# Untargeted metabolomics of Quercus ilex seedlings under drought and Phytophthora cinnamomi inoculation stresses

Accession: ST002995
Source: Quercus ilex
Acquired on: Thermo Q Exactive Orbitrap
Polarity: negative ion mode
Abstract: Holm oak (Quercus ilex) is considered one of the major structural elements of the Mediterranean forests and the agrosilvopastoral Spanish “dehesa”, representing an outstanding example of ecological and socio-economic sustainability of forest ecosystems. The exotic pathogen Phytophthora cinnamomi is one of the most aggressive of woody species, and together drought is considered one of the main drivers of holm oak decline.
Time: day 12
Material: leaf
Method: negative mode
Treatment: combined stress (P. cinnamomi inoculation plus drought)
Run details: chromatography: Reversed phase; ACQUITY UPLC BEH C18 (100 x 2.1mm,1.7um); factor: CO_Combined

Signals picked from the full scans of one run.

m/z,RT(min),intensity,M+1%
573.196,5.74,1.1e6,25
457.112,5.74,8.0e5,-
577.081,5.74,6.1e6,26
431.059,5.74,4.5e6,21
317.066,5.74,2.8e6,23
577.211,5.74,2.1e6,27
361.093,5.74,1.6e6,22
161.061,5.74,1.6e6,12
403.161,5.74,1.5e6,20
201.113,5.74,1.1e6,-
509.164,5.74,8.0e5,25
927.184,5.74,7.8e5,42
465.198,5.75,1.5e6,23
521.166,5.75,1.0e6,-
461.165,5.75,8.5e5,-
91.004,5.76,5.8e6,-
393.156,5.76,3.0e6,22
619.239,5.76,1.2e6,31
573.234,5.76,2.5e6,36
315.072,5.76,1.4e6,13
393.176,5.77,2.7e6,19
345.119,5.77,1.8e6,15
593.208,5.77,1.0e6,32
401.049,5.78,2.9e6,20
499.203,5.78,2.6e6,22
895.121,5.78,2.5e6,45
713.097,5.78,8.1e5,37
599.104,5.78,5.0e6,33
441.198,5.78,2.7e6,20
515.044,5.78,1.8e6,24
569.187,5.79,1.1e6,30
517.192,5.79,2.3e6,29
565.192,5.79,1.6e6,32
557.224,5.79,1.5e6,33
537.161,5.79,8.9e5,30
437.166,5.79,8.8e5,-
529.192,5.79,8.7e5,34
911.152,5.80,2.8e6,46
345.098,5.80,1.1e6,25
433.171,5.80,1.8e6,21
477.198,5.81,7.4e6,23
375.166,5.81,3.9e6,23
499.065,5.81,1.2e6,25
483.187,5.81,1.2e6,24
629.114,5.81,9.5e5,32
651.249,5.81,7.8e5,32
455.177,5.81,7.7e5,-
461.073,5.81,6.5e6,23
561.065,5.81,5.6e6,24
927.184,5.81,4.1e6,46
581.024,5.81,1.6e6,30
595.039,5.81,1.4e6,47
563.013,5.81,9.4e5,37
583.047,5.81,9.2e5,27
526.083,5.81,8.8e5,25
249.080,5.81,8.5e5,-
599.064,5.82,7.7e5,30
298.983,5.82,6.5e6,12
765.094,5.82,5.0e6,44
316.994,5.82,1.8e6,18
331.009,5.83,1.7e6,15
368.986,5.83,8.8e5,18
91.004,5.83,6.5e6,-
343.140,5.83,1.7e6,22
481.114,5.83,1.5e6,28
623.219,5.83,1.2e6,34
134.895,5.83,8.6e5,-
575.198,5.83,8.0e5,27
501.195,5.84,3.4e6,22
491.191,5.84,2.6e6,29
589.169,5.84,1.6e6,29
605.185,5.85,2.7e6,31
501.162,5.85,2.3e6,25
629.220,5.85,1.3e6,34
555.208,5.85,9.9e5,33
435.109,5.85,7.2e6,24
549.101,5.85,3.6e6,31
433.114,5.85,1.9e6,23
547.107,5.85,1.0e6,26
497.224,5.85,9.3e5,-
479.119,5.85,7.9e5,24
563.234,5.86,3.4e6,32
315.087,5.86,1.2e6,-
317.066,5.86,9.9e5,-
595.260,5.87,3.5e6,31
631.221,5.87,1.6e6,40
451.164,5.87,7.9e5,-
549.123,5.87,6.4e6,24
589.230,5.87,2.9e6,34
507.208,5.87,1.8e6,-
621.237,5.87,1.7e6,24
599.104,5.87,1.2e6,-
503.117,5.87,1.2e6,21
475.143,5.87,1.1e6,20
429.138,5.87,8.0e5,-
513.161,5.88,2.5e6,25
651.227,5.88,7.9e5,29
112.982,5.88,2.6e6,-
523.239,5.89,1.5e6,28
519.187,5.89,9.7e5,30
567.208,5.89,9.5e5,36
391.161,5.89,7.6e6,18
91.004,5.89,5.7e6,-
601.229,5.89,1.9e6,35
183.102,5.89,1.1e6,-
625.214,5.90,5.4e6,33
112.982,5.90,2.6e6,-
693.201,5.90,2.0e6,34
677.185,5.90,1.1e6,41
489.162,5.90,1.1e6,27
331.140,5.90,8.6e5,-
431.192,5.90,3.4e6,25
499.180,5.90,2.5e6,24
110.976,5.90,2.5e6,-
461.107,5.90,1.6e6,26
447.187,5.90,1.3e6,18
455.177,5.91,4.8e6,22
523.164,5.91,2.5e6,19
631.240,5.91,1.4e6,31
381.132,5.91,9.5e5,21
593.208,5.91,2.7e6,-
637.211,5.91,1.8e6,38
661.196,5.91,8.4e5,33
523.218,5.91,7.8e5,38
569.224,5.92,4.6e6,32
131.071,5.92,3.3e6,-
465.114,5.92,1.0e6,21
595.200,5.92,8.3e5,36
405.176,5.92,7.1e6,18
413.143,5.92,5.8e6,20
443.132,5.92,4.7e6,18
481.130,5.92,1.0e6,21
445.080,5.92,7.7e5,-
241.156,5.93,5.9e6,14
463.218,5.93,2.2e6,27
359.135,5.93,1.7e6,17
499.198,5.93,1.5e6,30
497.166,5.93,1.1e6,28
809.381,5.93,9.1e5,51
583.260,5.93,7.7e5,34
131.071,5.93,5.0e6,7
173.082,5.93,4.5e6,10
527.234,5.93,2.9e6,22
561.195,5.93,2.3e6,20
461.239,5.93,1.7e6,24
639.205,5.94,1.0e6,44
669.195,5.94,9.3e5,32
611.255,5.94,3.9e6,30
441.176,5.94,3.8e6,21
555.169,5.94,3.7e6,23
695.507,5.94,1.1e6,35
461.203,5.95,1.8e6,25
465.198,5.95,1.2e6,19
373.129,5.95,1.2e6,21
445.148,5.95,8.9e5,22
619.240,5.95,8.2e5,27
629.114,5.95,7.6e6,34
539.234,5.95,3.7e6,29
743.108,5.95,2.2e6,31
607.222,5.95,1.1e6,33
473.166,5.96,1.1e6,29
547.239,5.97,3.6e6,30
635.081,5.97,1.1e6,37
615.227,5.97,8.7e5,29
713.097,5.97,6.5e6,33
547.070,5.97,5.3e6,23
697.080,5.97,1.4e6,28
531.054,5.97,1.2e6,24
621.086,5.97,1.2e6,28
633.256,5.97,9.0e5,29
597.089,5.97,8.9e5,32
593.208,5.98,4.6e6,25
517.190,5.98,3.4e6,26
372.250,5.98,2.3e6,18
501.065,5.98,2.2e6,26
431.062,5.98,1.3e6,24
661.195,5.98,9.5e5,-
547.180,5.98,1.9e6,24
563.195,5.98,1.2e6,26
440.238,5.99,1.4e6,19
567.208,5.99,1.0e6,34
553.228,5.99,8.8e5,29
589.229,5.99,2.7e6,32
110.976,5.99,2.4e6,-
207.066,5.99,1.2e6,12
425.145,6.00,2.2e6,25
467.177,6.00,1.5e6,22
649.250,6.00,9.3e5,41
361.150,6.01,3.5e6,18
625.213,6.01,1.5e6,40
743.234,6.01,1.3e6,51
603.245,6.01,4.4e6,38
597.276,6.01,3.0e6,29
112.982,6.01,2.7e6,-
471.166,6.01,1.8e6,27
521.185,6.01,1.5e6,27
453.198,6.02,5.7e6,18
533.127,6.02,3.1e6,23
445.169,6.02,2.9e6,21
419.135,6.02,2.6e6,23
